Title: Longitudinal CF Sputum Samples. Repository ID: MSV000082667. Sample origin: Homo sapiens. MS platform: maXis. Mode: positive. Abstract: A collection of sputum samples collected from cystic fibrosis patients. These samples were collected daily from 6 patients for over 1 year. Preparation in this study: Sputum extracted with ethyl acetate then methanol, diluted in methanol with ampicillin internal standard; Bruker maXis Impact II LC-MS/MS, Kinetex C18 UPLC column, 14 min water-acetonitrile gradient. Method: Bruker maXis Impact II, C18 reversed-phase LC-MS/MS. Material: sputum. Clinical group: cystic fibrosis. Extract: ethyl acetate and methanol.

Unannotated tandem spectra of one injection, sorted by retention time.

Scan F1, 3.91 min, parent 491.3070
#M/Z  RA (%)
102.0566  19.4
120.0844  32.0
129.1001  27.2
155.0847  21.5
201.1254  19.0
203.1385  56.4
263.1376  23.1
284.1244  100.0
468.3642  36.8
486.2572  34.6

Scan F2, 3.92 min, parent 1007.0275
#M/Z  RA (%)
184.1704  6.4
309.2292  6.9
526.6782  6.8
561.3032  7.4
789.9295  8.1
838.3909  7.3
861.1376  6.6
862.5804  6.8
943.9783  9.1
1007.0286  100.0

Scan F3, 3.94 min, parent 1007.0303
#M/Z  RA (%)
526.2383  3.7
585.3054  4.2
826.5864  4.5
848.7401  4.5
857.4396  4.7
860.9324  5.3
893.2119  3.7
910.0936  3.8
1004.7121  4.5
1007.0315  100.0

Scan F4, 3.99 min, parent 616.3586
#M/Z  RA (%)
183.1501  11.8
184.1511  10.5
197.1320  13.2
199.1816  8.5
212.1487  8.2
215.1389  73.1
216.1460  22.5
243.1328  100.0
244.1372  8.4
374.2291  10.4

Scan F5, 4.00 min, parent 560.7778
#M/Z  RA (%)
132.1002  16.5
186.0853  21.8
223.1071  100.0
251.1037  56.2
285.1508  18.4
380.1443  69.0
381.1439  28.1
398.1637  46.6
493.2299  18.4
497.2303  33.3

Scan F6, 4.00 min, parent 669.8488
#M/Z  RA (%)
120.0832  23.4
263.1380  100.0
264.1469  13.6
313.1623  22.8
323.1723  30.1
355.2662  10.1
558.2685  9.9
585.2998  10.7
587.3111  13.8
669.8478  19.4

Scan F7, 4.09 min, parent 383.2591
#M/Z  RA (%)
81.0732  49.0
83.0515  59.4
84.0549  27.1
112.1220  24.7
125.1283  22.0
156.1478  44.8
174.1526  31.9
304.2152  100.0
304.7157  46.7
348.8923  22.4

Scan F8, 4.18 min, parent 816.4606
#M/Z  RA (%)
297.1572  25.0
300.1708  22.4
410.2383  19.6
428.2500  24.1
483.2304  22.8
586.3311  19.4
596.3124  20.3
614.3317  22.1
615.3385  16.0
816.4611  100.0

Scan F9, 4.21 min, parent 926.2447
#M/Z  RA (%)
244.1267  7.3
318.1396  8.2
343.2448  8.0
438.2503  5.9
632.3487  15.0
633.3544  8.1
729.0176  5.6
922.0100  100.0
923.0184  29.8
924.0200  13.2

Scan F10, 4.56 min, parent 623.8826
#M/Z  RA (%)
183.1526  3.9
187.1426  15.4
188.1474  5.8
215.1391  8.0
302.1724  4.6
427.0052  4.2
456.2450  3.9
534.0677  3.8
565.8736  4.2
622.0284  100.0

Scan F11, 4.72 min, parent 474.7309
#M/Z  RA (%)
136.0773  9.8
324.6806  10.3
346.6562  42.7
347.1664  18.3
376.6643  9.9
409.1658  10.7
418.1866  38.8
418.6830  43.2
467.7340  11.5
474.7278  100.0

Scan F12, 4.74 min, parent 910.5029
#M/Z  RA (%)
169.1347  49.3
229.1554  37.3
337.2428  22.0
373.1519  42.8
425.2740  33.4
458.2386  40.1
486.2320  100.0
654.3569  33.7
682.3528  47.7
683.3571  25.0

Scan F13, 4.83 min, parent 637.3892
#M/Z  RA (%)
87.0475  17.0
89.0626  33.8
113.0638  10.6
124.0798  11.9
133.0876  100.0
155.1038  16.0
177.1117  60.5
221.1348  13.9
283.1764  19.0
490.2560  10.7

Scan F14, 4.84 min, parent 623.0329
#M/Z  RA (%)
131.0696  25.2
133.0860  56.4
164.0976  19.4
177.1132  84.3
188.1007  19.0
222.1366  19.4
342.7179  18.6
525.2903  21.6
544.8773  25.0
623.0305  100.0

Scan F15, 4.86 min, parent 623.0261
#M/Z  RA (%)
133.0871  71.9
177.1109  35.0
235.1241  22.3
350.6752  26.0
373.1752  23.1
387.8630  24.3
540.0048  19.6
550.1993  19.2
568.8094  20.0
623.0312  100.0

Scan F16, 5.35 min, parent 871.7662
#M/Z  RA (%)
175.0912  19.7
262.2101  10.5
345.2096  11.7
365.2765  84.2
373.1864  13.1
506.2403  11.5
576.7224  13.7
742.3938  9.4
747.7039  11.6
871.7637  100.0

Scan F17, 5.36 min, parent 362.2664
#M/Z  RA (%)
126.0543  13.3
183.1745  11.2
233.0840  9.0
240.2327  100.0
241.2407  6.9
262.2109  32.2
262.2377  10.5
267.1039  7.3
307.2708  87.4
321.2834  11.0

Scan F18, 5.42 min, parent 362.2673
#M/Z  RA (%)
126.0525  20.2
129.1027  3.9
183.1780  4.5
240.2321  100.0
241.2352  12.7
242.2440  4.5
262.2133  26.0
307.2716  45.9
355.2662  7.5
359.2510  3.6

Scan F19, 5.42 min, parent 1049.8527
#M/Z  RA (%)
299.3022  4.1
365.2768  100.0
366.2784  13.0
533.9111  9.6
704.5586  8.6
705.0550  9.7
705.5513  4.7
707.5629  90.0
708.5682  34.4
709.5701  9.9

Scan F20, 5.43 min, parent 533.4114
#M/Z  RA (%)
183.1760  9.4
240.2312  100.0
241.2350  32.7
362.2634  18.8
365.2786  30.5
381.2379  13.7
399.2507  19.1
400.2637  16.9
484.3011  28.0
533.4108  23.7

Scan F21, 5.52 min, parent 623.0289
#M/Z  RA (%)
120.0817  28.2
209.0928  31.4
251.0973  27.9
263.9540  30.1
407.2757  33.6
415.9690  32.3
455.9862  29.5
478.0034  28.5
540.0037  65.6
623.0347  100.0

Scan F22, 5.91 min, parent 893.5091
#M/Z  RA (%)
86.0985  11.6
229.1548  100.0
244.0914  15.7
586.3194  12.5
640.3699  21.0
691.8979  13.3
698.4003  12.4
811.4657  13.3
846.5952  11.7
869.5198  15.5

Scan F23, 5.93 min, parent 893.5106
#M/Z  RA (%)
86.0977  7.7
229.1542  100.0
230.1585  20.0
635.8466  7.8
640.3652  12.8
641.3661  6.6
691.8873  7.2
850.5096  6.8
868.5085  10.2
869.5135  8.2

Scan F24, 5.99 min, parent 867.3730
#M/Z  RA (%)
101.0718  9.3
365.1107  9.3
422.1889  8.6
437.1960  24.6
453.1684  100.0
454.1697  34.8
455.1515  9.6
528.9894  9.8
605.5463  16.7
859.4520  9.9

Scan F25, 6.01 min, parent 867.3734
#M/Z  RA (%)
265.0499  7.8
341.2276  6.5
393.3086  50.7
394.3111  7.3
453.1676  100.0
453.2501  8.0
454.1684  20.4
461.2495  6.7
605.5511  8.3
860.5061  6.9

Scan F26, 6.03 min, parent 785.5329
#M/Z  RA (%)
184.0721  17.4
268.2634  100.0
269.2675  25.7
371.3245  34.2
372.3239  7.8
393.3051  9.0
393.3837  3.0
394.3119  5.3
603.5276  10.2
605.5456  5.3

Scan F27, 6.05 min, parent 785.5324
#M/Z  RA (%)
184.0724  9.6
268.2634  100.0
269.2662  28.5
371.3257  21.5
372.3286  6.3
393.3098  6.2

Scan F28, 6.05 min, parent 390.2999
#M/Z  RA (%)
126.0542  34.5
211.2067  4.7
268.2628  93.6
269.2668  13.1
290.2451  56.3
313.3324  6.4
335.3030  100.0
370.2648  4.4
388.2329  4.5
388.3243  5.6

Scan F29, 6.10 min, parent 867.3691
#M/Z  RA (%)
437.1942  6.4
453.1664  100.0
454.1695  21.2
455.1682  10.9

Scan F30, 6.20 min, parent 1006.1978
#M/Z  RA (%)
136.0765  36.6
283.1309  78.5
284.1385  25.2
295.1166  25.0
396.1576  22.7
414.1688  100.0
513.2356  59.9
701.2996  31.8
964.8294  30.2
1004.5204  28.1

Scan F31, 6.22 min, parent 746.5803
#M/Z  RA (%)
110.0786  8.8
129.0708  10.5
184.0730  100.0
185.0803  13.4
456.7672  8.8
603.5350  9.6
604.5356  17.5
605.5425  48.2
649.3818  8.1
677.8263  9.8

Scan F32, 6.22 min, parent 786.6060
#M/Z  RA (%)
84.0840  6.6
184.0747  27.3
339.2813  7.2
601.5206  7.7
603.5340  29.9
604.5400  12.3
605.5462  100.0
606.5551  8.7
784.5751  15.6
786.6080  8.0

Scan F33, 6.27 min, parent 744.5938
#M/Z  RA (%)
95.0889  8.1
97.1074  6.5
184.0717  100.0
185.0780  7.5
337.2656  6.8
502.0896  7.5
557.4402  8.2
603.5269  25.2
605.5484  21.3
654.5896  7.1

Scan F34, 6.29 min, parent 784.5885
#M/Z  RA (%)
121.1051  5.3
130.0826  6.0
145.1013  6.5
184.0742  100.0
208.0000  11.7
249.1233  7.7
337.2675  5.6
339.2856  9.2
603.5280  11.3
784.5848  6.0

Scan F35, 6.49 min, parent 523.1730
#M/Z  RA (%)
104.1057  8.3
167.9920  6.3
184.0739  100.0
185.0849  6.9
341.3004  10.1
352.2844  6.7
449.1370  6.4
457.1823  6.8
520.3361  6.4
523.1699  15.1

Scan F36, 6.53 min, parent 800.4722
#M/Z  RA (%)
184.0732  6.7
282.2793  100.0
283.2850  18.4
300.2910  10.2
529.1495  3.1

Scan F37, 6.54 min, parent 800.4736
#M/Z  RA (%)
142.1040  3.3
184.0717  19.1
211.2074  4.3
252.2718  3.4
282.2783  100.0
282.3487  5.9
283.2789  21.7
299.1629  3.9
300.2887  18.8
471.8910  3.5

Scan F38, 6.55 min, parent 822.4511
#M/Z  RA (%)
157.0478  8.3
184.0728  16.0
187.0734  8.5
321.2372  7.7
322.2741  100.0
323.2726  24.8
481.2017  8.1
530.2070  8.5
565.3041  9.1
634.5892  8.9

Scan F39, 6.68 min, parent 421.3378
#M/Z  RA (%)
126.0528  14.4
136.9359  14.4
296.2934  74.5
297.3013  17.7
318.2777  32.5
357.2281  9.1
363.3317  100.0
364.3376  17.1
419.1752  15.7
421.3342  22.1

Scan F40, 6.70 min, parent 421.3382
#M/Z  RA (%)
126.0536  18.5
153.0109  6.1
192.1381  10.7
296.2936  87.7
297.2981  16.8
318.2751  47.0
319.2798  9.2
363.3337  100.0
364.3401  8.3
421.3354  32.9

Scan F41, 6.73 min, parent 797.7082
#M/Z  RA (%)
184.0737  33.7
296.2941  100.0
297.2961  15.7
339.2858  8.0
399.3622  19.6
400.3578  10.2
400.3874  5.2
421.3386  21.1
496.3319  16.5
518.3160  11.0

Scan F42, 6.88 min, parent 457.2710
#M/Z  RA (%)
120.0876  6.7
145.9959  10.2
176.9921  38.5
195.0040  13.3
209.1640  6.5
337.2679  7.3
368.4496  6.0
399.2221  10.8
417.2345  100.0
451.2032  7.3

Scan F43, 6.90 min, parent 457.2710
#M/Z  RA (%)
169.0869  9.9
173.0208  8.8
176.9924  22.8
195.0057  11.6
223.9635  8.8
241.9813  9.9
327.1929  8.6
337.2733  15.3
399.2267  19.9
417.2351  100.0

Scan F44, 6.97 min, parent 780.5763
#M/Z  RA (%)
184.0736  100.0
197.1237  7.1
339.3082  7.6
361.2665  7.2
362.2675  9.1
387.2904  12.8
389.2969  10.0
420.3174  6.5
639.5570  9.7
721.4849  9.2

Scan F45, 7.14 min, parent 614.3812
#M/Z  RA (%)
138.0554  47.3
168.0651  53.6
169.0709  18.5
186.0762  22.2
204.0883  38.3
264.2667  100.0
265.2707  26.7
366.1323  15.2
520.5034  37.7
521.5057  16.0

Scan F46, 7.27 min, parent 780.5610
#M/Z  RA (%)
101.0746  5.0
184.0745  100.0
337.2760  12.9
361.2762  8.2
387.2874  5.0
388.2885  5.3
389.3008  10.3
390.3010  7.4
392.2873  6.8
721.4692  6.6

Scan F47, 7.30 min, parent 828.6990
#M/Z  RA (%)
184.0747  100.0
185.0760  17.2
237.1186  6.0
283.2649  7.1
351.2535  4.9
465.2662  4.8
495.2471  5.4
570.7775  5.4
741.4707  15.5
826.6650  9.4

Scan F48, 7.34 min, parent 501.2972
#M/Z  RA (%)
195.0037  5.1
341.3055  11.1
443.2538  11.3
461.2621  100.0
462.2669  7.7
477.2235  3.3
495.2253  4.1

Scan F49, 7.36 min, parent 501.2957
#M/Z  RA (%)
164.0136  4.1
176.9960  4.8
194.9996  4.1
320.0627  4.2
332.2942  3.9
341.3027  16.2
342.3180  5.4
443.2481  10.2
461.2641  100.0
462.2644  6.3

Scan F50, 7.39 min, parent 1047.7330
#M/Z  RA (%)
104.1074  5.4
449.3659  10.2
524.3691  100.0
524.4590  6.6
525.3692  46.4
526.3777  6.1
538.3773  5.8
546.3497  12.2
827.0147  5.7
1047.7261  62.5

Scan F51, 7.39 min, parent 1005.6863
#M/Z  RA (%)
346.3050  7.5
449.3708  9.3
450.3846  7.5
506.3572  8.0
524.3677  100.0
525.3702  33.5
526.2664  8.4
546.3508  21.8
605.5573  7.5
837.7919  7.5

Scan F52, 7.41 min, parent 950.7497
#M/Z  RA (%)
184.0758  4.9
324.3251  14.6
325.3285  9.1
427.3906  9.7
428.3886  4.7
449.3687  16.1
524.3707  100.0
525.3745  33.2
526.3833  4.1
950.7577  8.2

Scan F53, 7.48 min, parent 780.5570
#M/Z  RA (%)
184.0732  100.0
184.1051  5.8
337.2729  8.2
339.2913  5.4
361.2776  13.4
362.2700  7.0
387.2853  5.2
389.3071  9.5
449.3780  8.0
597.4747  8.8

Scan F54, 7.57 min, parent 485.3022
#M/Z  RA (%)
176.9958  11.0
199.1709  3.7
341.2996  6.8
360.0140  4.0
382.9831  5.3
427.2505  7.8
445.2678  100.0
446.2764  7.3
479.2443  6.3
483.2600  4.5

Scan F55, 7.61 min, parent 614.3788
#M/Z  RA (%)
138.0557  90.0
168.0659  63.6
186.0761  31.2
204.0872  61.2
264.2681  100.0
265.2703  29.5
366.1369  22.1
502.4943  20.9
520.5100  78.9
521.5112  16.9

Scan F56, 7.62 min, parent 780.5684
#M/Z  RA (%)
135.1139  5.5
146.9832  14.2
184.0729  100.0
339.2852  8.7
361.2751  10.1
387.2865  10.7
388.2944  7.1
389.3026  11.4
597.4785  9.9
639.5585  5.2

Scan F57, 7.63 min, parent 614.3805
#M/Z  RA (%)
138.0566  100.0
168.0669  41.2
186.0763  24.7
204.0868  54.6
264.2671  94.8
265.2712  21.4
366.1393  25.2
502.5014  18.3
520.5054  68.3
521.5109  22.1

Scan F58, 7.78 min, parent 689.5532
#M/Z  RA (%)
140.0720  7.8
146.1013  8.3
168.0627  11.3
184.0733  100.0
184.1196  8.5
264.2652  15.6
311.2960  19.1
312.3022  7.9
520.5114  8.5
549.4798  18.3

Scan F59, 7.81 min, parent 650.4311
#M/Z  RA (%)
129.1028  11.7
184.0757  100.0
243.1902  8.3
269.0985  9.0
308.3204  9.9
355.3292  9.0
357.2368  9.1
359.2339  14.5
380.2702  10.4
463.2660  9.3

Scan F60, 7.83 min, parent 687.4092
#M/Z  RA (%)
120.0890  7.1
140.0585  7.7
184.0748  100.0
264.2705  9.6
265.2569  7.5
283.2841  8.6
311.2934  21.3
337.2719  9.4
549.4902  13.7
685.3445  8.1
